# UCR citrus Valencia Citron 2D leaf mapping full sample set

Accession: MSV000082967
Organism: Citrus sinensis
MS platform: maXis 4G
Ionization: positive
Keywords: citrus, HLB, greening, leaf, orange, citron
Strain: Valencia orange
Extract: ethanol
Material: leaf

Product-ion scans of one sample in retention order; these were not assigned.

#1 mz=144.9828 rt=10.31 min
121.967:100 123.965:17 131.962:35 133.960:5 144.983:52

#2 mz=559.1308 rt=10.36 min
121.966:2 150.953:2 164.986:2 190.960:4 194.091:2 207.034:4 225.059:6 226.071:3 257.862:2 266.022:2 267.216:2 281.063:4 287.026:3 298.075:2 301.047:2 330.310:3 339.218:4 373.107:6 373.224:2 374.088:3 375.087:2 398.436:2 415.855:2 423.254:2 427.061:2 428.292:3 431.424:3 463.107:4 468.762:2 474.865:2 485.234:2 500.789:3 518.092:2 538.758:2 555.299:2 559.128:100

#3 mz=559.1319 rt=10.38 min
153.053:1 203.997:2 217.103:2 223.064:1 223.088:2 225.064:2 227.043:2 229.040:1 232.951:1 234.863:1 283.060:1 285.013:2 287.002:1 289.908:1 291.025:1 297.074:1 352.234:2 355.067:2 356.069:2 357.051:2 358.049:1 359.070:2 360.943:1 372.107:2 373.097:9 374.088:2 375.104:2 431.097:1 441.120:1 447.121:1 463.712:1 505.241:1 533.000:1 542.396:1 555.542:2 559.130:100

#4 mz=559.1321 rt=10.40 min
168.876:2 179.062:2 224.064:4 243.031:4 257.027:4 281.046:3 323.956:4 371.100:2 373.095:3 374.054:3 374.111:4 387.909:4 406.827:2 429.164:4 430.904:2 455.985:2 465.849:6 512.164:3 515.112:3 543.577:4 557.040:2 557.091:2 557.391:2 559.134:100

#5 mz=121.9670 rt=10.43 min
80.926:9 88.023:7 98.949:4 116.944:6 121.967:100

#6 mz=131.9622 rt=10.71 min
103.950:4 121.966:100 123.962:9 131.962:23

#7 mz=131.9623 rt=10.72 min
103.940:4 105.951:4 107.944:4 121.967:100 123.966:11 131.962:49

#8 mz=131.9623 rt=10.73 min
103.957:4 121.966:100 123.966:6 131.961:42

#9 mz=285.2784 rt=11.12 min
83.088:5 103.084:9 107.097:7 111.083:11 115.081:9 117.091:8 125.089:5 137.058:8 139.106:4 143.951:7 153.121:6 163.153:6 177.161:8 187.168:6 187.943:3 188.168:5 192.185:5 201.188:5 209.869:6 215.198:4 221.970:9 222.232:5 229.208:4 230.132:8 239.129:9 242.952:5 246.053:4 249.896:3 256.013:9 256.240:4 264.989:4 283.263:6 285.282:100

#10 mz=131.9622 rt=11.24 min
103.948:5 121.967:100 123.966:13 131.964:28

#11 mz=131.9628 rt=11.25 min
109.940:5 121.968:100 123.966:20 131.963:33

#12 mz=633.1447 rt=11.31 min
151.029:2 156.987:2 169.040:2 223.062:2 226.048:2 259.151:2 267.015:3 268.994:2 269.988:2 277.052:2 283.052:2 297.081:2 301.095:2 355.071:3 356.092:2 358.078:2 363.939:2 370.906:4 371.100:2 372.088:2 373.079:3 377.309:2 402.832:2 430.084:2 434.083:3 445.000:2 445.114:2 446.766:2 447.131:2 448.142:2 498.827:2 551.533:2 595.161:1 618.873:2 629.587:2 633.151:100

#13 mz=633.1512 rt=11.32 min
91.058:2 137.134:1 163.079:2 183.000:2 197.080:1 207.034:2 209.034:2 215.999:1 225.075:4 226.048:3 229.023:1 243.020:1 281.056:1 287.029:2 288.149:1 294.757:1 297.078:1 299.060:2 301.054:2 306.894:1 325.995:1 355.060:3 371.099:5 372.105:2 373.096:7 376.104:1 433.104:2 434.784:1 445.121:2 446.139:1 456.771:1 497.175:5 571.716:2 582.914:2 586.056:1 633.151:100

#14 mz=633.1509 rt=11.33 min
144.983:2 152.979:2 163.102:3 164.923:2 211.094:2 223.059:4 225.055:5 237.033:1 258.917:2 263.070:2 268.988:1 281.051:2 285.016:2 287.005:2 293.144:2 299.067:3 304.886:2 357.063:2 359.021:2 371.102:5 372.111:5 373.106:4 431.063:2 432.095:1 436.734:2 437.072:2 447.116:3 497.262:2 501.718:2 567.037:1 569.304:2 593.080:2 618.484:1 626.900:2 628.203:1 633.151:100

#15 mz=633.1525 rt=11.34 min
225.066:4 226.044:3 226.949:3 251.895:3 270.926:2 277.172:2 283.043:2 287.989:4 291.196:3 299.043:3 299.095:4 300.077:3 355.073:3 357.107:3 358.080:4 373.061:2 373.108:5 402.023:3 405.849:2 410.888:3 413.305:3 418.039:3 437.863:3 447.114:2 450.126:2 450.206:3 452.929:2 457.702:3 465.848:5 473.998:4 485.053:3 503.070:3 506.785:2 507.386:2 628.198:3 633.153:100

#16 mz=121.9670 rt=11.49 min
92.934:1 108.940:1 110.944:1 121.967:100

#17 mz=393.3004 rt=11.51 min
82.947:9 122.066:16 165.027:7 178.031:6 222.897:6 279.979:15 393.302:100

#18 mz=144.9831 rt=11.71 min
121.967:100 123.965:14 131.963:32 133.961:6 144.983:61

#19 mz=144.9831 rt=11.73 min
121.967:100 123.965:13 131.963:28 133.960:4 144.983:51

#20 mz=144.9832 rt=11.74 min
121.967:100 123.965:11 131.963:39 133.960:5 144.983:51

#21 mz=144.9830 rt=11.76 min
121.967:100 123.965:13 131.963:34 144.983:60

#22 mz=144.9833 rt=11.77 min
121.967:100 123.966:12 131.962:34 133.961:5 144.983:54

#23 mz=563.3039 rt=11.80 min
134.906:2 151.064:3 209.108:2 267.087:2 341.035:3 378.169:2 389.175:5 393.196:4 405.205:5 406.218:5 410.000:3 420.250:2 421.238:3 432.193:3 433.216:5 433.243:3 434.254:3 435.250:11 436.306:2 447.216:11 447.251:3 448.230:5 461.240:3 462.247:2 474.232:2 502.206:3 507.268:3 517.246:2 520.241:3 528.924:2 535.293:5 535.337:4 536.327:3 539.794:3 560.375:2 563.303:100

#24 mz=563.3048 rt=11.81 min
185.124:8 193.094:8 214.036:7 259.062:5 311.143:5 322.039:5 348.149:5 390.145:4 403.194:5 405.210:10 417.286:5 419.220:11 425.828:8 427.965:7 432.193:5 432.997:5 433.242:7 433.388:6 434.208:9 435.246:23 447.222:23 447.254:15 448.222:12 448.271:5 461.230:16 462.246:9 519.240:8 519.988:6 534.300:5 535.289:13 536.273:6 546.496:8 547.275:5 547.477:6 560.973:4 563.299:100

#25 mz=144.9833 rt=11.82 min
121.967:100 123.966:13 131.963:32 133.960:5 144.984:54

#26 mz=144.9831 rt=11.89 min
121.967:100 123.965:15 131.963:37 133.960:4 144.983:51

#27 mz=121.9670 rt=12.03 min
80.048:2 98.941:1 121.967:100

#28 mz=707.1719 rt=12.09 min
102.950:2 148.065:2 194.017:2 198.993:2 223.061:5 224.067:2 228.085:3 242.019:2 249.924:2 268.018:2 269.981:2 284.815:2 285.014:3 290.020:2 299.070:2 300.067:4 301.060:4 302.065:3 315.097:2 317.983:2 321.723:2 356.077:5 358.046:2 361.029:3 371.101:7 373.095:5 391.951:2 410.963:2 428.760:2 446.118:2 447.136:3 532.976:3 550.853:2 705.157:2 705.464:3 707.171:100

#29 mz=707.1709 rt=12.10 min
149.048:2 168.055:1 179.109:1 190.131:2 195.968:2 200.018:1 239.094:2 244.088:1 268.982:2 273.776:1 287.006:3 299.048:1 315.102:1 346.975:2 358.816:1 359.025:2 371.111:2 372.106:2 373.101:3 374.103:1 374.142:2 389.230:2 429.109:1 430.100:1 445.108:2 447.114:3 483.771:1 485.786:2 535.762:1 569.371:1 577.859:2 669.020:1 694.669:1 703.506:2 704.207:1 707.171:100

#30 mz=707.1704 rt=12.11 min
162.904:6 224.069:4 225.043:3 233.179:4 270.804:4 281.051:7 298.092:5 299.059:3 301.065:4 311.106:4 341.000:6 356.080:3 357.043:6 361.035:6 372.111:4 373.113:4 384.984:4 401.217:5 429.150:8 446.112:4 451.226:3 502.771:4 532.406:4 532.802:3 535.872:3 591.882:4 621.672:5 621.860:4 645.641:3 673.033:4 691.991:4 703.631:6 704.158:3 704.899:4 705.215:4 707.175:100

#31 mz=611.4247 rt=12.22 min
81.028:2 87.046:2 99.073:1 104.995:2 109.101:2 115.115:2 151.016:1 173.160:2 174.157:2 184.894:2 193.075:1 214.151:4 272.695:2 301.218:1 305.133:3 311.151:2 312.224:2 331.233:2 355.228:1 359.759:3 366.263:2 367.925:1 408.900:1 451.109:1 487.322:1 497.106:2 514.774:1 516.725:1 557.045:2 561.396:1 608.949:2 609.438:3 611.422:100

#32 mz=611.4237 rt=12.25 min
101.097:3 115.116:2 117.093:5 125.955:3 146.999:2 173.150:4 173.990:2 188.134:2 203.071:2 213.074:2 215.129:2 218.008:2 243.176:3 271.098:2 272.199:3 288.908:3 289.264:2 293.143:2 301.042:2 369.257:2 371.253:2 408.895:4 409.249:2 445.314:2 483.237:2 487.373:2 545.992:2 608.475:2 609.223:3 609.290:2 611.423:100

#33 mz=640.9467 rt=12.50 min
115.115:5 154.167:2 159.137:2 173.154:2 214.156:9 215.160:2 244.156:2 244.179:2 255.146:2 256.152:2 272.191:2 301.229:2 387.233:2 445.341:2 447.350:1 533.373:2 563.390:2 629.452:2 629.639:2 630.460:3 637.440:1 637.959:4 638.286:2 638.468:3 638.625:2 639.420:1 640.943:100

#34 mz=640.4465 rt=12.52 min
115.116:2 116.111:1 134.020:1 168.036:1 169.042:1 173.151:2 174.148:1 185.137:1 214.150:1 223.135:1 272.200:1 284.068:1 289.239:2 300.923:1 301.222:2 302.725:1 305.169:1 368.354:1 433.911:1 436.789:1 444.873:1 446.326:1 472.451:1 476.677:1 528.975:1 544.092:1 545.357:2 582.943:1 637.970:3 638.470:3 640.446:100

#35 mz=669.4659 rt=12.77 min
115.113:3 166.055:4 173.996:5 175.130:4 185.137:5 243.176:8 322.884:2 324.799:2 333.004:2 343.946:3 365.021:3 383.255:3 387.271:3 427.182:2 429.114:2 449.245:3 487.730:3 498.115:2 512.069:3 532.648:2 561.391:4 647.937:2 658.473:4 660.498:3 666.336:2 666.989:14 667.499:5 669.466:100

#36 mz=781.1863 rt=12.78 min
151.037:2 223.068:2 225.045:4 250.968:2 297.085:4 298.087:4 299.055:5 299.078:3 300.058:3 330.065:2 344.981:2 355.073:3 356.073:4 357.067:3 370.733:2 371.103:9 372.098:4 373.104:3 374.097:2 374.120:2 375.102:3 387.913:2 430.092:3 431.091:2 445.124:2 446.120:3 447.123:3 569.880:2 700.008:2 742.213:2 766.564:2 777.268:2 777.576:2 779.030:2 779.492:4 781.186:100

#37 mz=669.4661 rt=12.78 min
111.009:2 115.112:5 117.092:5 168.041:2 173.158:2 214.156:3 231.210:2 245.144:2 285.821:2 301.219:6 301.714:3 321.136:2 371.257:2 387.223:2 397.201:2 398.924:3 447.286:2 486.902:2 488.311:2 576.969:2 623.182:2 634.050:2 658.992:3 666.992:4 667.491:4 667.534:3 669.464:100

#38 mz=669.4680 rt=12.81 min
81.034:2 115.112:1 118.090:1 139.085:1 173.150:4 174.132:1 174.159:2 185.131:1 214.156:4 243.185:1 272.192:1 289.237:1 295.889:1 301.218:3 315.152:1 352.815:1 372.244:1 389.251:1 423.181:1 427.240:1 541.018:1 547.111:1 643.603:1 658.482:1 662.130:2 665.386:1 666.409:1 666.987:6 667.398:1 667.491:6 669.464:100

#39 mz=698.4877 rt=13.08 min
101.074:2 101.095:2 115.079:2 149.046:1 173.157:5 214.156:3 215.146:1 231.198:2 243.173:1 272.196:2 272.705:1 281.025:1 298.936:1 301.223:2 301.722:1 317.975:1 331.239:1 363.177:1 371.247:1 413.316:1 430.356:1 471.214:1 544.338:1 544.407:1 618.081:1 621.440:1 657.321:1 694.687:1 695.328:2 696.009:6 696.513:7 696.700:1 698.491:100

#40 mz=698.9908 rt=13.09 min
81.035:4 98.921:3 115.111:3 122.945:2 132.990:3 152.966:3 173.152:3 173.992:3 174.153:4 200.981:3 216.007:5 243.186:3 313.915:3 325.124:3 349.187:6 357.975:4 367.963:2 368.951:2 389.257:3 427.301:4 429.288:3 559.374:2 659.408:2 675.465:2 696.000:11 696.520:7 697.006:2 698.987:100
